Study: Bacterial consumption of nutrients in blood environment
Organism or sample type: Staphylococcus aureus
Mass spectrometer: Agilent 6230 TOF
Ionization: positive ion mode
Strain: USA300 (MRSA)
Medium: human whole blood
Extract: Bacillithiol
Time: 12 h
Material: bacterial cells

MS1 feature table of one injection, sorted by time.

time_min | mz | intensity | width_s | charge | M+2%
15.75 | 204.545 | 8.3e3 | 157 | - | -
15.77 | 228.100 | 3.2e4 | 164 | - | -
15.77 | 211.088 | 2.6e4 | 16 | - | -
15.77 | 217.045 | 2.4e4 | 464 | - | -
15.77 | 271.099 | 1.7e4 | 7 | - | -
15.77 | 315.029 | 1.4e4 | 131 | - | -
15.77 | 272.091 | 1.2e4 | 51 | - | -
15.77 | 369.992 | 1.1e4 | 177 | - | -
15.77 | 287.086 | 1.1e4 | 9 | - | -
15.78 | 203.063 | 2.3e4 | 163 | - | -
15.78 | 263.087 | 2.0e4 | 120 | - | -
15.78 | 252.992 | 1.5e4 | 43 | - | -
15.78 | 147.007 | 9.7e3 | 8 | - | -
15.78 | 276.999 | 8.5e3 | 13 | - | -
15.78 | 362.985 | 7.8e3 | 12 | - | -
15.80 | 142.074 | 1.0e4 | 26 | - | -
15.80 | 276.085 | 9.2e3 | 55 | - | -
15.83 | 246.063 | 2.5e4 | 26 | - | -
15.83 | 113.048 | 1.1e4 | 113 | - | -
15.83 | 270.108 | 1.1e4 | 35 | - | -
15.83 | 277.098 | 9.0e3 | 39 | - | -
15.87 | 170.070 | 1.2e4 | 24 | - | -
15.88 | 182.994 | 1.3e4 | 23 | - | -
15.90 | 182.113 | 1.8e4 | 27 | - | -
15.90 | 248.086 | 1.4e4 | 11 | - | -
15.90 | 362.982 | 9.4e3 | 36 | - | -
15.92 | 291.096 | 1.1e4 | 40 | - | -
15.93 | 237.103 | 1.4e4 | 7 | - | -
15.93 | 305.112 | 1.1e4 | 17 | - | -
15.93 | 327.076 | 9.2e3 | 30 | - | -
15.93 | 352.961 | 9.0e3 | 11 | - | -
15.95 | 149.118 | 2.5e4 | 12 | - | -
15.97 | 321.027 | 8.7e3 | 19 | - | -
15.98 | 251.112 | 9.3e3 | 14 | - | -
16.00 | 216.079 | 8.8e3 | 8 | - | -
16.02 | 262.094 | 1.3e4 | 7 | - | -
16.02 | 285.093 | 1.1e4 | 8 | - | -
16.03 | 241.098 | 3.4e4 | 8 | - | -
16.03 | 337.054 | 1.3e4 | 34 | - | -
16.03 | 165.006 | 8.6e3 | 83 | - | -
16.08 | 307.104 | 1.8e4 | 74 | - | -
16.08 | 192.058 | 1.4e4 | 56 | - | -
16.10 | 246.121 | 1.1e4 | 15 | - | -
16.10 | 158.082 | 9.9e3 | 73 | - | -
16.13 | 147.004 | 8.2e3 | 12 | - | -
16.15 | 248.082 | 1.3e4 | 25 | - | -
16.15 | 171.070 | 1.1e4 | 9 | - | -
16.17 | 204.028 | 8.1e3 | 8 | - | -
16.18 | 115.082 | 1.3e4 | 19 | - | -
16.20 | 248.086 | 1.3e4 | 16 | - | -
16.20 | 216.082 | 8.6e3 | 10 | - | -
16.20 | 219.054 | 8.2e3 | 10 | - | -
16.20 | 327.086 | 7.8e3 | 9 | - | -
16.23 | 246.061 | 2.4e4 | 11 | - | -
16.23 | 232.101 | 1.1e4 | 30 | - | -
16.25 | 321.027 | 9.3e3 | 35 | - | -
16.25 | 272.967 | 8.8e3 | 53 | - | -
16.32 | 145.012 | 7.7e3 | 15 | - | -
16.33 | 322.189 | 1.6e4 | 11 | - | -
16.33 | 327.077 | 9.5e3 | 18 | - | -
16.33 | 172.084 | 9.2e3 | 28 | - | -
16.37 | 182.092 | 1.8e4 | 45 | - | -
16.38 | 112.555 | 1.6e4 | 10 | - | -
16.38 | 142.068 | 8.3e3 | 6 | - | -
16.40 | 132.084 | 2.4e4 | 9 | - | -
16.42 | 216.080 | 8.9e3 | 7 | - | -
16.43 | 159.011 | 3.5e4 | 253 | - | -
16.43 | 249.092 | 1.0e4 | 10 | - | -
16.43 | 251.108 | 9.7e3 | 26 | - | -
16.45 | 237.103 | 1.4e4 | 14 | - | -
16.45 | 196.090 | 1.4e4 | 33 | - | -
16.45 | 175.036 | 9.6e3 | 10 | - | -
16.45 | 362.979 | 8.7e3 | 50 | - | -
16.48 | 337.051 | 1.3e4 | 11 | - | -
16.48 | 262.091 | 1.3e4 | 28 | - | -
16.48 | 352.959 | 8.8e3 | 27 | - | -
16.52 | 185.600 | 9.5e3 | 11 | - | -
16.57 | 302.972 | 1.1e4 | 33 | - | -
16.57 | 147.001 | 8.3e3 | 20 | - | -
16.58 | 221.113 | 2.7e4 | 19 | - | -
16.58 | 251.108 | 1.1e4 | 9 | - | -
16.60 | 215.103 | 1.6e4 | 12 | - | -
16.60 | 305.112 | 1.1e4 | 50 | - | -
16.62 | 252.992 | 9.6e3 | 61 | - | -
16.63 | 198.109 | 1.8e4 | 8 | - | -
16.63 | 210.097 | 1.8e4 | 13 | - | -
16.65 | 112.552 | 1.4e4 | 14 | - | -
16.65 | 262.091 | 1.2e4 | 27 | - | -
16.65 | 273.077 | 1.1e4 | 33 | - | -
16.67 | 132.083 | 2.5e4 | 15 | - | -
16.67 | 272.098 | 1.2e4 | 45 | - | -
16.68 | 178.120 | 9.5e3 | 31 | - | -
16.68 | 276.994 | 8.9e3 | 51 | - | -
16.70 | 198.112 | 2.0e4 | 56 | - | -
16.70 | 199.087 | 1.1e4 | 10 | - | -
16.72 | 172.088 | 9.7e3 | 11 | - | -
16.73 | 182.092 | 1.6e4 | 9 | - | -
16.75 | 233.072 | 1.8e4 | 25 | - | -
16.75 | 189.058 | 1.0e4 | 8 | - | -
16.75 | 276.084 | 9.1e3 | 15 | - | -
